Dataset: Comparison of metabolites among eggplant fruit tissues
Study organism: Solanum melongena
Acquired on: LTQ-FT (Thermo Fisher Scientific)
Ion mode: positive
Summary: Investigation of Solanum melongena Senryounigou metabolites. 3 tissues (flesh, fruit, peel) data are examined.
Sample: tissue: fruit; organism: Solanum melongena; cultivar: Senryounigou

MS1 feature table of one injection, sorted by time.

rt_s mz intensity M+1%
2253 1118.647 2.7e3 62
2253 159.428 2.7e3 -
2253 1049.559 2.7e3 -
2253 239.151 2.6e3 -
2253 377.041 2.5e3 -
2253 1132.830 1.8e3 -
2253 559.352 1.5e3 -
2253 1191.795 1.5e3 -
2253 236.178 8.2e2 -
2255 239.135 3.4e3 -
2255 239.139 3.1e3 -
2255 1086.568 3.0e3 -
2255 159.430 2.9e3 -
2255 956.619 2.9e3 -
2255 1139.614 2.4e3 -
2255 1215.792 2.3e3 -
2255 1104.707 2.0e3 -
2255 1132.791 1.8e3 -
2255 159.425 1.5e3 -
2255 159.426 1.3e3 -
2257 1222.786 2.4e3 -
2257 1119.818 1.7e3 -
2257 239.156 1.7e3 -
2257 1123.762 1.6e3 -
2257 810.394 1.3e3 -
2259 1049.059 2.1e3 -
2259 159.431 1.8e3 -
2261 235.184 2.6e3 -
2264 609.266 1.6e3 -
2266 1119.602 8.7e2 -
2266 610.233 6.3e2 -
2269 609.268 2.1e3 -
2269 1102.613 1.2e3 -
2269 522.256 1.2e3 -
2269 714.609 5.9e2 -
2271 376.019 1.7e3 -
2271 1124.712 1.5e3 -
2271 728.524 1.2e3 -
2271 679.334 1.2e3 -
2271 1123.554 9.5e2 79
